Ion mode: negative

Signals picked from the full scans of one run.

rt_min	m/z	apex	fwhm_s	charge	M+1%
3.95	807.940	7.8e1	7	-	-
3.96	609.125	4.1e4	5	1	35
3.96	812.972	2.5e2	4	-	-
3.96	832.984	1.9e2	7	-	-
3.96	810.950	1.6e2	5	-	-
3.96	814.962	1.6e2	6	-	-
3.96	878.893	1.2e2	6	-	-
3.96	766.989	1.2e2	5	-	-
3.96	809.948	1.0e2	7	-	-
3.96	701.021	9.3e1	5	1	54
3.96	817.970	6.1e1	5	-	-
3.96	768.007	5.9e1	5	-	-
3.96	804.947	5.5e1	6	-	-
3.98	806.937	8.0e1	7	-	-
4.00	389.110	4.5e2	4	-	-
4.03	756.179	1.6e2	5	-	-
4.03	639.096	7.5e1	5	-	-
4.03	302.776	6.4e1	27	-	-
4.05	579.117	1.5e2	4	-	-
4.05	306.771	6.1e1	11	-	-
4.05	308.774	5.0e1	13	-	-
4.06	304.774	7.6e1	12	-	-
4.08	305.775	5.3e1	16	-	-
4.12	551.164	5.5e1	8	-	-
4.13	460.115	5.8e2	6	-	-
4.13	306.776	4.7e1	13	-	-
4.15	659.098	8.5e2	4	1	31
4.15	389.111	1.8e2	4	-	-
4.18	739.185	8.9e3	4	1	29
4.18	240.858	3.9e1	20	-	-
4.22	695.055	8.7e2	5	1	33
4.22	1243.194	3.0e2	4	1	65
4.22	649.056	2.4e2	6	1	38
4.22	693.058	1.3e2	7	-	-
4.22	864.902	1.1e2	6	-	-
4.22	744.052	9.7e1	5	-	-
4.22	692.058	9.6e1	7	-	-
4.22	518.150	9.0e1	4	-	-
4.22	755.019	7.1e1	10	-	-
4.22	607.118	6.3e1	8	-	-
4.22	610.131	5.1e1	7	-	-
4.22	792.953	4.5e1	7	-	-
4.23	593.129	4.8e4	4	1	28
4.23	1188.286	3.7e3	4	1	40
4.23	915.253	3.2e3	4	1	44
4.23	593.722	1.7e3	4	-	-
4.23	739.021	1.2e3	4	1	30
4.23	737.021	8.9e2	4	-	-
4.23	741.038	8.3e2	4	1	33
4.23	736.020	7.8e2	4	-	-
4.23	733.023	5.6e2	4	-	-
4.23	735.025	4.5e2	4	-	-
4.23	734.035	2.5e2	5	-	-
4.23	235.108	2.0e2	4	-	-
4.23	594.879	1.9e2	4	-	-
4.23	448.984	1.1e2	4	-	-
4.23	968.161	1.1e2	4	-	-
4.23	863.901	1.0e2	4	-	-
4.23	866.911	8.8e1	4	-	-
4.23	819.981	6.5e1	7	-	-
4.23	689.055	5.8e1	4	-	-
4.23	711.060	5.2e1	4	-	-
4.25	337.033	2.3e2	5	-	-
4.29	823.955	4.7e1	5	-	-
4.30	623.139	1.3e4	3	1	26
4.30	769.029	6.5e2	4	1	38
4.30	767.029	5.2e2	3	-	-
4.30	768.032	4.3e2	4	-	-
4.30	766.029	4.2e2	5	-	-
4.30	773.065	4.0e2	3	1	39
4.30	772.065	3.5e2	4	-	-
4.30	763.029	3.3e2	4	-	-
4.30	764.047	1.8e2	3	-	-
4.30	872.976	1.7e2	3	-	-
4.30	828.989	1.5e2	3	-	-
4.30	874.974	1.1e2	4	-	-
4.30	890.916	8.5e1	4	-	-
4.34	308.774	4.1e1	8	-	-
4.35	304.771	6.3e1	5	-	-
4.37	300.777	4.2e1	9	-	-
4.44	605.932	1.9e2	5	-	-
4.44	670.864	6.1e1	4	-	-
4.46	479.048	3.7e3	5	-	-
4.46	447.031	3.3e3	4	-	-
4.46	1489.088	2.7e3	4	1	69
4.46	477.391	1.4e3	4	-	-
4.46	1011.027	1.3e3	5	1	49
4.46	955.109	1.3e3	4	1	47
4.46	557.009	6.7e2	4	-	-
4.46	602.930	5.5e2	4	-	-
4.46	1108.991	5.4e2	4	1	42
4.46	601.931	4.6e2	5	-	-
4.46	603.932	4.2e2	4	-	-
4.46	598.932	4.0e2	4	1	28
4.46	606.932	3.7e2	4	-	-
4.46	977.088	3.2e2	5	-	-
4.46	1487.087	3.1e2	4	-	-
4.46	1008.023	3.1e2	4	-	-
4.46	622.942	2.2e2	4	-	-
4.46	445.022	1.9e2	4	-	-
